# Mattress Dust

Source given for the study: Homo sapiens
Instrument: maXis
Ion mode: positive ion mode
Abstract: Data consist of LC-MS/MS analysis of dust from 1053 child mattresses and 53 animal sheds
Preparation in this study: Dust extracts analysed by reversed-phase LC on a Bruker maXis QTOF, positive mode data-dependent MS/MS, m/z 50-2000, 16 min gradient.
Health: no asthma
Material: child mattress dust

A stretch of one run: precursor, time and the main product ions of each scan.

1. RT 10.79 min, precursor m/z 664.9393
strong (>30%): 664.9380
medium (5-30%): 133.0863 144.0762 166.0897 177.1121
weak (<5%): 221.1335 333.1926 377.2178 421.2355 437.2348 443.3040 486.3517 601.4301 662.4907

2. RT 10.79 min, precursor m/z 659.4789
strong (>30%): 659.4703
medium (5-30%): 133.0854 144.0760 161.1172 166.0894 177.1117 188.1015 221.1384 377.2157 613.3250
weak (<5%): 210.1130 333.1844 469.3440 513.3759

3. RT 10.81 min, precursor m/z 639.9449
strong (>30%): 133.0859 144.0764 166.0909 177.1123 188.1008 221.1339 311.2943 312.2961 377.2062 421.2373 613.3266
medium (5-30%): 102.0680 124.0828 254.1415

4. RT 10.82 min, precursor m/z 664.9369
strong (>30%): 664.9357
medium (5-30%): 144.0772 177.1116 289.1664 377.2061

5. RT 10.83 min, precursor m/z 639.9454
strong (>30%): 133.0857 144.0766 166.0907 177.1134 188.1032
medium (5-30%): 117.0923 178.1148 221.1375 239.1453 265.1605 333.1866 377.2134 378.2272 421.2433

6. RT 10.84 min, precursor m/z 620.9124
strong (>30%): 620.9118
medium (5-30%): 377.2107
weak (<5%): 102.0663 133.0846 144.0762 166.0898 177.1134 188.1018 421.2423 422.2410 471.3280 613.3345 617.4483 618.4468

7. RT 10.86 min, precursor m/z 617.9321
strong (>30%): 133.0858 615.4421
medium (5-30%): 124.0822 144.0764 166.0901 177.1127 188.1021 221.1371 333.1858 375.1985 378.2173 419.2274 421.2371 613.3391

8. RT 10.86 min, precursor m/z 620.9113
strong (>30%): 620.9103
medium (5-30%): 133.0862 166.0882 177.1120
weak (<5%): 144.0745 178.1170 377.2173 613.3310 617.4603 618.4536

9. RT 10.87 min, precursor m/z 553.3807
strong (>30%): 553.3805
weak (<5%): 115.1081 173.1524 371.2372

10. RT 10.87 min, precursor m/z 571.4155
strong (>30%): 571.4161

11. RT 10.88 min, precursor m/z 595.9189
strong (>30%): 133.0854 144.0746 166.0893 177.1119 188.1003 377.2160 569.3129
medium (5-30%): 146.0950 210.1145 221.1384 333.1865 421.2362 422.2412 471.3225

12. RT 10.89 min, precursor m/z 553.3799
strong (>30%): 553.3811
medium (5-30%): 173.1509

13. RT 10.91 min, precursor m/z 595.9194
strong (>30%): 133.0853 166.0906 177.1122 333.1855
medium (5-30%): 144.0768 188.1046 221.1372 421.2471 513.3693 569.3097

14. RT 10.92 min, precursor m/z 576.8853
strong (>30%): 576.8848
medium (5-30%): 133.0858 144.0753 333.1895 377.2140
weak (<5%): 166.0889 177.1138 289.1619 334.1953 575.3833

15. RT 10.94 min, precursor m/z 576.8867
strong (>30%): 576.8835
medium (5-30%): 133.0852 144.0759 166.0883 177.1096
weak (<5%): 570.3106

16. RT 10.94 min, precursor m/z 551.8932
strong (>30%): 133.0858 166.0939 173.1536 177.1104 188.1022 283.2624
medium (5-30%): 144.0765

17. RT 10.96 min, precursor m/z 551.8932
strong (>30%): 133.0855 144.0763 166.0895 177.1119 221.1385 421.2381 485.3435 525.2889
medium (5-30%): 188.1020 289.1696 333.1895 377.2140 378.2183 513.3760

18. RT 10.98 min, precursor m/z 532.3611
strong (>30%): 532.3560
medium (5-30%): 133.0857 144.0751 166.0888 177.1110
weak (<5%): 188.1034 377.2093 455.3340 463.2589 481.2568 485.3405 530.3929

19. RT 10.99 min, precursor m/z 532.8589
strong (>30%): 532.8589
medium (5-30%): 133.0883 144.0759 177.1115 481.2592 525.2890 526.2834
weak (<5%): 166.0888 333.1794

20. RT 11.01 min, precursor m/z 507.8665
strong (>30%): 117.0903 133.0854 144.0780 177.1119 283.2629 377.2200 481.2625

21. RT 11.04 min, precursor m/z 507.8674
strong (>30%): 133.0838 144.0770 177.1120 289.1662 333.1833 375.1967 377.2133 419.2292 421.2379 481.2556

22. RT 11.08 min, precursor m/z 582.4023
strong (>30%): 582.4041
medium (5-30%): 103.0757 173.1576 231.1924
weak (<5%): 283.2589

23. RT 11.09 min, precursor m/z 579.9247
strong (>30%): 115.1112 117.0937 173.1519 174.1552

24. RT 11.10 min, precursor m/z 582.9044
strong (>30%): 582.9030
medium (5-30%): 103.0748 147.1016 173.1524 341.2166
weak (<5%): 177.1118

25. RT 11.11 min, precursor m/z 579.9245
strong (>30%): 103.0763 115.1107 147.1019 173.1530 177.1140
medium (5-30%): 341.2119 369.2623 370.2643 563.3768

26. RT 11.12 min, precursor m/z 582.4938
strong (>30%): 103.0747 115.1098 117.0930 133.0838 147.1001 173.1544 231.1880 341.2159 387.2734 389.2575 427.3016

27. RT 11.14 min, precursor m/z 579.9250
strong (>30%): 115.1109 173.1542
medium (5-30%): 103.0745 175.1310 231.1957 233.1734 311.2232 313.1975 387.2717 427.3035 429.2784 505.3237 543.3726

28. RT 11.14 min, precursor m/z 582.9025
strong (>30%): 582.9032
medium (5-30%): 173.1532

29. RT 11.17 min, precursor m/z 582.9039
strong (>30%): 582.9027
weak (<5%): 173.1555

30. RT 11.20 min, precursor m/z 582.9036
strong (>30%): 582.9036
medium (5-30%): 173.1525

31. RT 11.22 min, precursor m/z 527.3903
strong (>30%): 527.3891
medium (5-30%): 199.1670 283.2610 525.4032

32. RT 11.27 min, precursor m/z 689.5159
strong (>30%): 689.5157
weak (<5%): 687.5070

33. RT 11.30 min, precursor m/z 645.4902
strong (>30%): 645.4910
weak (<5%): 643.4747

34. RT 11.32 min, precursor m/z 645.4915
strong (>30%): 645.4927
medium (5-30%): 643.4750

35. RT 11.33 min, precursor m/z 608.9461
strong (>30%): 117.0938 171.1395 173.1533 429.2788

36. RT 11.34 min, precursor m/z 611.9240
strong (>30%): 611.9240
weak (<5%): 173.1561 174.1595

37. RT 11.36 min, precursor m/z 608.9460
strong (>30%): 115.1134 173.1537 289.2316
medium (5-30%): 117.0913 171.1355 175.1346 232.1949 369.2539 387.2777 429.2801 445.3025 601.4364

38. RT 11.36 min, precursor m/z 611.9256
strong (>30%): 611.9238
medium (5-30%): 173.1536
weak (<5%): 115.1102 311.2217 371.2424 429.2861

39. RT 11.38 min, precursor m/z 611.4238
strong (>30%): 611.4230
weak (<5%): 115.1123 117.0911 173.1537 231.1968 369.2550 371.2382 505.3389

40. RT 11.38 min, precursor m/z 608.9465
strong (>30%): 115.1107 117.0892 171.1366 173.1523
medium (5-30%): 97.1016 174.1550 185.1349 214.1547 231.1954 233.1753 311.2168 371.2389 485.3510

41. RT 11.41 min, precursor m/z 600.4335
strong (>30%): 115.1122 173.1535
medium (5-30%): 117.0943 174.1555 369.2581 371.2373 427.3099 429.2769 445.3049 487.3091 561.3756

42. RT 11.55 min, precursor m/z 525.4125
strong (>30%): 525.4077
medium (5-30%): 523.3950

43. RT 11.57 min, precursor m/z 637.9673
strong (>30%): 311.2948
medium (5-30%): 115.1112 117.0922 173.1552 231.1957 311.2179 312.2976 427.3110 429.2772

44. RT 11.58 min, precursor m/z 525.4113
strong (>30%): 525.4129
medium (5-30%): 523.4021

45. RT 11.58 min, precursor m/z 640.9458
strong (>30%): 311.2951 640.9465
medium (5-30%): 312.2961
weak (<5%): 173.1571 185.1381

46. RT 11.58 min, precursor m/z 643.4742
strong (>30%): 640.4465 640.9448 641.4475 643.4761
medium (5-30%): 641.9496
weak (<5%): 312.3011

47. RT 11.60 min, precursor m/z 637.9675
strong (>30%): 117.0911 173.1522 311.2943
medium (5-30%): 115.1134 174.1558 175.1359 185.1309 214.1539 231.1956 233.1750 312.2950 371.2405 429.2786 543.4011

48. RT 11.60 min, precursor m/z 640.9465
strong (>30%): 640.9460
medium (5-30%): 173.1546 311.2950
weak (<5%): 115.1104 185.1321 312.3000 369.2630 371.2403 427.3084 429.2852 445.3106 639.4006

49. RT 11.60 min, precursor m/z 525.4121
strong (>30%): 525.4111
medium (5-30%): 523.4077

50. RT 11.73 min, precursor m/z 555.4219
strong (>30%): 555.4211

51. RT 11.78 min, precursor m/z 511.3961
strong (>30%): 511.3959

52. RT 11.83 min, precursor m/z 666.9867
strong (>30%): 117.0917 173.1540 174.1545 231.1941
medium (5-30%): 233.1729 485.3448

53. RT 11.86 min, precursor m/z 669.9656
strong (>30%): 669.9666
weak (<5%): 115.1107 173.1530 174.1565 214.1549 231.1923 387.2692 429.2855 487.3332

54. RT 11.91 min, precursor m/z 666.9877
strong (>30%): 173.1533 231.1953
medium (5-30%): 115.1126 117.0916 175.1324 185.1325 214.1540 233.1782 289.2393 311.2196 369.2625 371.2366 429.2822 485.3414

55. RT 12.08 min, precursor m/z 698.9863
strong (>30%): 698.9861
medium (5-30%): 173.1523 185.1352

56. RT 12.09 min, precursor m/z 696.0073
strong (>30%): 115.1118 117.0909 173.1537 185.1327 387.2802
medium (5-30%): 175.1347 214.1582 371.2522 427.3019 601.4294

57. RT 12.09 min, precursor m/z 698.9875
strong (>30%): 698.9860
medium (5-30%): 173.1542
weak (<5%): 115.1096 185.1363 232.1992 445.3051 601.4246

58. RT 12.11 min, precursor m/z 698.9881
strong (>30%): 698.9877
medium (5-30%): 173.1541
weak (<5%): 115.1130 214.1549 231.1966 369.2548 371.2423 429.2779 603.4091 679.4578

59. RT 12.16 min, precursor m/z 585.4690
strong (>30%): 585.4693
medium (5-30%): 583.4537

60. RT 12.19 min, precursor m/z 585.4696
strong (>30%): 585.4708
medium (5-30%): 583.4445

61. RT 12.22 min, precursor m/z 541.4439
strong (>30%): 539.4283 541.4433
weak (<5%): 539.5027

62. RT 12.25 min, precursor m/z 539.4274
strong (>30%): 539.4268
weak (<5%): 282.2795

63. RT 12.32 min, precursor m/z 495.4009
strong (>30%): 495.4007
medium (5-30%): 311.2919

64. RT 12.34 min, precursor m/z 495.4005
strong (>30%): 495.4009
medium (5-30%): 311.2911
weak (<5%): 312.2960

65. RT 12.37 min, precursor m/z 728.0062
strong (>30%): 728.0063
medium (5-30%): 115.1135 173.1532 185.1329 214.1540
weak (<5%): 231.1905 289.2345 427.3047

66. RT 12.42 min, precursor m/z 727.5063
strong (>30%): 727.5067
medium (5-30%): 173.1554
weak (<5%): 115.1115 117.0899 174.1551 185.1313 214.1566 231.1922 387.2708

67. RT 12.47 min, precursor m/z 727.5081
strong (>30%): 727.5063
medium (5-30%): 173.1536
weak (<5%): 115.1093 185.1324 311.2188

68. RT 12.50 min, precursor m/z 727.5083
strong (>30%): 727.5040
medium (5-30%): 173.1528

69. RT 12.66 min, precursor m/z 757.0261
strong (>30%): 757.0280
medium (5-30%): 173.1535

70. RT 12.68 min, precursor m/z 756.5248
strong (>30%): 756.5230
medium (5-30%): 115.1123 173.1531 174.1568 185.1324 231.1939
weak (<5%): 214.1519

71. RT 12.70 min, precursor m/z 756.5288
strong (>30%): 756.5271
medium (5-30%): 115.1108 173.1520 185.1334 231.1978
